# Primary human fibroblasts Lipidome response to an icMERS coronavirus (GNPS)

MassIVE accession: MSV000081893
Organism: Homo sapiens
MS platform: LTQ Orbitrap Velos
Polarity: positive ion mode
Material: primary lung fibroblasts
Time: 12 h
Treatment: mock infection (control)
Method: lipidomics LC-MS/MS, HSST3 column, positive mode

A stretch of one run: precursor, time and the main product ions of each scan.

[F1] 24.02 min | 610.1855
#M/Z | Int.
149.045 | 43
167.055 | 14
221.084 | 51
239.095 | 32
266.999 | 10
281.051 | 27
285.010 | 99
292.202 | 9
299.062 | 49
344.976 | 17
355.070 | 100
400.985 | 26
415.036 | 9
418.995 | 18

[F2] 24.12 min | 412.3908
#M/Z | Int.
238.290 | 10
338.392 | 8
352.408 | 15
353.268 | 11
354.394 | 15
355.333 | 16
356.407 | 8
366.373 | 8
368.329 | 6
370.286 | 6
377.395 | 18
384.420 | 9
394.414 | 100
395.386 | 81

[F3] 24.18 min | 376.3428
#M/Z | Int.
83.117 | 8
97.091 | 4
111.143 | 5
113.042 | 27
123.160 | 2
127.097 | 4
131.044 | 100
167.193 | 3
191.229 | 4
275.323 | 3
293.326 | 2
358.355 | 15
359.246 | 9
360.200 | 2

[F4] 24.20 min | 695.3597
#M/Z | Int.
309.368 | 11
311.349 | 23
423.522 | 13
430.059 | 12
439.331 | 18
537.521 | 13
621.391 | 27
635.511 | 55
637.575 | 34
661.463 | 11
677.493 | 100
678.573 | 84
685.317 | 10
687.018 | 45

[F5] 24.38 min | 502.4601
#M/Z | Int.
140.093 | 6
251.140 | 4
277.207 | 1
363.364 | 43
389.372 | 7
390.360 | 100
391.290 | 2
484.459 | 2
485.369 | 4

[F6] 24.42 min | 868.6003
#M/Z | Int.
227.153 | 100
228.057 | 3
309.342 | 11
359.331 | 2
431.289 | 4
475.454 | 3
487.472 | 5
531.421 | 3
625.528 | 2
683.734 | 6
781.451 | 3
783.678 | 3
850.765 | 10
851.689 | 74

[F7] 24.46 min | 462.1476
#M/Z | Int.
341.378 | 5
342.393 | 3
349.389 | 2
388.379 | 2
399.327 | 2
402.430 | 1
403.296 | 2
404.386 | 1
426.839 | 3
427.476 | 6
443.384 | 18
444.499 | 23
445.227 | 100
453.351 | 1

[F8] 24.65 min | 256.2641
#M/Z | Int.
141.928 | 2
181.152 | 1
186.185 | 1
196.184 | 2
197.160 | 2
200.087 | 1
201.200 | 1
210.260 | 1
214.228 | 2
221.245 | 6
238.233 | 11
239.215 | 14
240.028 | 1
256.262 | 100

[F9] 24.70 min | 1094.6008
#M/Z | Int.
341.323 | 16
493.308 | 40
569.453 | 4
609.524 | 4
625.488 | 56
626.405 | 4
777.471 | 100
838.598 | 4
900.149 | 3
908.703 | 3
909.556 | 73
1001.136 | 4
1076.657 | 6
1077.830 | 4

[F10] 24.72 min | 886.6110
#M/Z | Int.
235.121 | 3
283.283 | 2
309.288 | 100
310.157 | 4
335.345 | 3
351.383 | 1
353.365 | 7
441.455 | 3
485.398 | 1
798.635 | 2
799.797 | 2
851.627 | 2
868.762 | 5
869.656 | 13

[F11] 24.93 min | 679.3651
#M/Z | Int.
125.000 | 1
133.086 | 3
184.073 | 100
185.077 | 12
247.205 | 1
292.237 | 1
309.277 | 3
357.145 | 1
401.163 | 1
423.200 | 3
491.328 | 2
651.594 | 1

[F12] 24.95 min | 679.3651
#M/Z | Int.
184.041 | 70
184.975 | 12
423.368 | 23
491.452 | 11
505.450 | 12
567.638 | 7
605.547 | 8
619.574 | 13
621.519 | 42
638.648 | 8
647.622 | 10
660.952 | 18
661.583 | 100
662.629 | 87

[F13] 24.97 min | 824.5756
#M/Z | Int.
171.046 | 24
227.164 | 100
227.980 | 2
309.260 | 9
359.229 | 2
425.404 | 2
431.313 | 5
465.347 | 2
487.416 | 5
531.531 | 2
737.506 | 2
765.693 | 2
806.753 | 13
807.657 | 71

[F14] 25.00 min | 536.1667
#M/Z | Int.
149.045 | 49
167.056 | 15
221.084 | 10
223.064 | 10
225.043 | 4
239.095 | 7
281.051 | 56
299.062 | 100
326.966 | 4
341.018 | 8
344.977 | 19
355.070 | 3
359.029 | 16
415.037 | 43

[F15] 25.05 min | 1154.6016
#M/Z | Int.
309.367 | 57
681.285 | 42
828.454 | 40
876.948 | 99
893.767 | 58
895.660 | 57
1025.855 | 40
1050.607 | 49
1064.028 | 36
1067.800 | 48
1104.745 | 34
1118.498 | 46
1136.993 | 77
1137.764 | 100

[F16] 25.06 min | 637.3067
#M/Z | Int.
147.117 | 3
239.047 | 2
295.109 | 2
337.024 | 12
393.086 | 24
469.117 | 7
525.180 | 47
581.242 | 100
637.305 | 10

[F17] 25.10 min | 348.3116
#M/Z | Int.
90.063 | 59
95.086 | 49
106.901 | 29
121.102 | 31
133.086 | 38
151.096 | 100
151.145 | 30
152.100 | 38
161.131 | 47
165.090 | 54
330.279 | 96

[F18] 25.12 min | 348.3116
#M/Z | Int.
89.127 | 17
151.085 | 66
152.048 | 37
225.113 | 12
238.052 | 9
248.277 | 14
259.256 | 9
286.350 | 35
288.273 | 17
289.123 | 12
302.275 | 11
313.086 | 32
316.354 | 12
331.287 | 100

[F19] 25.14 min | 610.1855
#M/Z | Int.
149.045 | 15
221.084 | 25
239.095 | 16
281.051 | 11
285.010 | 27
299.062 | 21
309.279 | 6
310.282 | 10
344.976 | 5
355.070 | 100
400.985 | 10
415.037 | 10
418.996 | 8
526.364 | 6

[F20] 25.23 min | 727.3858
#M/Z | Int.
123.041 | 8
184.073 | 36
241.212 | 7
283.260 | 6
294.130 | 4
369.183 | 33
422.331 | 6
423.227 | 5
483.888 | 5
543.402 | 7
557.206 | 14
611.416 | 5
613.269 | 95
669.332 | 100

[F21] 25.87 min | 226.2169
#M/Z | Int.
86.109 | 27
97.062 | 3
122.152 | 6
141.187 | 23
150.075 | 33
150.828 | 10
166.108 | 69
167.204 | 100
168.046 | 13
173.217 | 3
191.212 | 14
192.108 | 3
209.208 | 46
210.006 | 4

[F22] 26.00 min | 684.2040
#M/Z | Int.
149.045 | 27
167.056 | 10
221.084 | 34
225.043 | 30
239.095 | 20
281.051 | 10
285.010 | 22
297.279 | 12
299.062 | 18
341.018 | 51
355.070 | 64
359.029 | 100
400.985 | 10
429.089 | 39

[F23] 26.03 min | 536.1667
#M/Z | Int.
149.045 | 48
167.056 | 14
221.084 | 10
223.064 | 9
225.043 | 3
239.095 | 6
281.051 | 57
299.062 | 100
326.966 | 4
341.018 | 8
344.977 | 19
359.029 | 15
415.037 | 44
503.108 | 3

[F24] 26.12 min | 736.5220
#M/Z | Int.
171.109 | 38
227.180 | 87
431.281 | 3
487.432 | 4
551.681 | 13
651.374 | 7
654.697 | 10
677.568 | 4
700.674 | 3
701.698 | 3
704.631 | 4
718.535 | 24
719.659 | 100
720.476 | 4

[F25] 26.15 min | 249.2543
#M/Z | Int.
118.136 | 23
123.101 | 4
132.114 | 100
137.149 | 2
151.124 | 2
163.125 | 1
165.187 | 2
175.154 | 3
179.185 | 2
189.155 | 3
191.180 | 2
193.136 | 1
213.257 | 2
231.184 | 12

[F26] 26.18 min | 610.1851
#M/Z | Int.
149.045 | 15
167.055 | 5
221.084 | 25
239.095 | 16
266.999 | 3
281.051 | 12
285.010 | 27
299.062 | 21
310.283 | 3
344.976 | 4
355.070 | 100
400.985 | 11
415.037 | 10
418.995 | 8

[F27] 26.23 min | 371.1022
#M/Z | Int.
106.086 | 4
123.116 | 4
135.081 | 5
149.046 | 6
217.122 | 16
266.999 | 11
268.978 | 4
285.010 | 100
299.062 | 6
310.311 | 15
315.161 | 7
342.364 | 40
343.367 | 6
355.070 | 61

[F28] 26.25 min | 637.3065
#M/Z | Int.
295.109 | 1
309.279 | 3
310.282 | 3
337.023 | 7
393.086 | 14
469.117 | 4
525.180 | 38
581.242 | 100
637.303 | 12

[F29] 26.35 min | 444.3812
#M/Z | Int.
318.282 | 8
345.407 | 11
354.393 | 6
359.394 | 9
385.751 | 7
387.392 | 7
388.408 | 8
399.468 | 13
400.351 | 6
409.373 | 12
426.383 | 75
427.393 | 100
428.988 | 5
435.852 | 6

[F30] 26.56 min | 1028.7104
#M/Z | Int.
227.105 | 100
271.197 | 4
331.244 | 12
337.379 | 9
359.326 | 5
375.350 | 4
459.121 | 5
487.459 | 6
531.443 | 6
573.548 | 5
601.528 | 4
813.560 | 4
1010.866 | 15
1011.741 | 74
